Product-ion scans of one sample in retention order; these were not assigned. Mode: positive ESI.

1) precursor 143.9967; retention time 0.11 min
strong (>30%): 84.9597
medium (5-30%): 97.0077 102.9483 102.9701 120.0235 120.9808 122.0191
weak (<5%): 56.9652 83.9299 102.0128 119.9512 120.9641 121.9661 125.9641

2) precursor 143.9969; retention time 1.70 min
strong (>30%): 84.9598 120.0237
medium (5-30%): 97.0077 102.9703 120.9809 122.0192
weak (<5%): 71.9523 78.9972 102.0133 102.9485 117.0697 120.9501

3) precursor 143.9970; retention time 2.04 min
strong (>30%): 84.9598 120.0235
medium (5-30%): 97.0075 102.9703 122.0191
weak (<5%): 60.9582 71.9521 78.9971 86.0964 102.0130 104.0082 120.9808 121.9664 143.9968

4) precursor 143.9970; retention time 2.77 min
strong (>30%): 84.9598 120.0236 122.0193
medium (5-30%): 97.0079 102.9703 121.9661
weak (<5%): 56.9651 60.9580 60.9872 62.9296 78.9973 86.0965 89.0120 89.9944 102.0130 116.0011 120.9805 127.8562

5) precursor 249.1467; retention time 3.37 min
strong (>30%): 249.1461
medium (5-30%): 186.0996 195.1035 203.1429
weak (<5%): 91.9123 204.1103 244.8204

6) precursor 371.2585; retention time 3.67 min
strong (>30%): 353.2485 371.2613
medium (5-30%): 81.0700 95.0856 123.0804 133.1014 145.1012 157.1010 159.1170 169.1019 185.1326 197.1334 209.1308 211.1474 213.1633 229.1593 271.1687 335.2371

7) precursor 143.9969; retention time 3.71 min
strong (>30%): 84.9598 120.0236 121.9662 122.0193
medium (5-30%): 97.0076 102.9705
weak (<5%): 60.9582 60.9871 62.9294 78.9973 79.0182 94.8673 102.0130 103.0547 103.9555 115.0467 120.9814

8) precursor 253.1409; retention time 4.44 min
strong (>30%): 253.1412
medium (5-30%): 188.1510
weak (<5%): 51.9149 73.8778 99.1372 207.1905

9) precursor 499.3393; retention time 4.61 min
strong (>30%): 499.3407
medium (5-30%): 142.0271
weak (<5%): 112.1303 199.8264

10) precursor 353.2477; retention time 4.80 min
strong (>30%): 353.2498
medium (5-30%): 81.0700 95.0856 107.0854 131.0861 135.1168 145.1012 157.1012 159.1170 171.1163 173.1320 183.1171 185.1330 197.1322 199.1490 211.1480 225.1649 335.2374

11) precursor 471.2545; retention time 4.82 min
strong (>30%): 407.2113 425.2213 429.2606 430.2649
medium (5-30%): 389.1996 426.2251 431.2771
weak (<5%): 91.9856 118.9658

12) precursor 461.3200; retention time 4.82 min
strong (>30%): 461.3242
medium (5-30%): 75.0266
weak (<5%): 92.0529 134.9300 199.1750 238.8703 306.8597 335.2353 364.4353

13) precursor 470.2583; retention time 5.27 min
strong (>30%): 429.2314 447.2416
medium (5-30%): 448.2416
weak (<5%): 80.9480 151.1945 256.7590

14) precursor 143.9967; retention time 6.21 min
strong (>30%): 79.0180 84.9598 121.9660
medium (5-30%): 60.9581 62.9295 70.0127 88.0231 102.9700 103.9555 120.9651 122.0189
weak (<5%): 56.9652 101.9309 120.0232 126.0307

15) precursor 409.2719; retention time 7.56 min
strong (>30%): 112.9993 169.0267
medium (5-30%): 53.9509 68.9707 95.0332 117.8780 189.9442 325.1969 359.2096

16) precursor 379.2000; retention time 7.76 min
strong (>30%): 295.1344 315.1610
medium (5-30%): 127.9164 293.1192 297.1502 312.0541 313.1455 333.1729
weak (<5%): 58.9158 225.1580

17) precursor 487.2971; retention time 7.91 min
strong (>30%): 57.0704 263.0470 319.1077 375.1721
medium (5-30%): 58.9353 92.9334 142.1422 249.2890 274.2598 376.1753 431.2323

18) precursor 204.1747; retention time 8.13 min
strong (>30%): 113.9637 115.9640
medium (5-30%): 114.9657 131.9742 132.9761 133.9746 184.0017
weak (<5%): 80.9482 126.9069 158.8274 160.0836 165.9908

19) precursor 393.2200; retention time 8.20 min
strong (>30%): 329.1770 347.1887
medium (5-30%): 307.1346 309.1512 311.1657 327.1627 330.1793 352.1931
weak (<5%): 175.8008 184.9524 341.2609

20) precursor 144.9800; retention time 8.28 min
strong (>30%): 121.9662
medium (5-30%): 62.9295 103.9555 144.9820
weak (<5%): 120.9646

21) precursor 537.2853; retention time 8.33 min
strong (>30%): 282.2781 537.2850
medium (5-30%): 77.0065 141.8150 157.9584 162.1908 202.8719 382.1870 463.2552 525.3441

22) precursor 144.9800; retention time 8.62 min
strong (>30%): 121.9662
medium (5-30%): 62.9294 103.9555
weak (<5%): 120.9650 144.9824

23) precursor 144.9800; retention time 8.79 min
strong (>30%): 121.9661
medium (5-30%): 62.9294 103.9556 144.9822
weak (<5%): 120.9647

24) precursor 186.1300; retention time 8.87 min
strong (>30%): 122.9643 186.1277
medium (5-30%): 88.0217 120.9651 145.9805
weak (<5%): 88.9907

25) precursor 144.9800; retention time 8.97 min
strong (>30%): 121.9661
medium (5-30%): 62.9295 103.9555
weak (<5%): 120.9647 144.9818

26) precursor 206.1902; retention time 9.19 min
strong (>30%): 115.9640 206.1903
medium (5-30%): 113.9636 114.9652 131.9743 133.9746 165.9912 184.0014
weak (<5%): 72.9375 88.0217 116.0526 116.9718 132.9767 155.9913 156.9902 165.0772 165.1133

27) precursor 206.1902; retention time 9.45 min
strong (>30%): 115.9641 206.1904
medium (5-30%): 113.9635 133.9747
weak (<5%): 114.9666 116.9719 131.9744 134.0971 165.1136 165.9908 184.0013

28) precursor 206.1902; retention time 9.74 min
strong (>30%): 115.9640 206.1901
medium (5-30%): 133.9747 184.0009
weak (<5%): 146.0831 156.9903 165.9910

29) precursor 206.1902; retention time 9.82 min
strong (>30%): 115.9640 206.1903
medium (5-30%): 133.9746 165.9910 184.0009
weak (<5%): 116.9721 156.9907

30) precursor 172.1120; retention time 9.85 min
strong (>30%): 172.1121
medium (5-30%): 89.0711 116.9721
weak (<5%): 72.0447 125.0892

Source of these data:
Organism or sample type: Rattus
MS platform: Q Exactive
Preparation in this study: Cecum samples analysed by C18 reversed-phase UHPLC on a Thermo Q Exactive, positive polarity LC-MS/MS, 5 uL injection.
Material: cecum
Method: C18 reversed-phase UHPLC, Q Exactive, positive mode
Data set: SEED - Rat Cecum
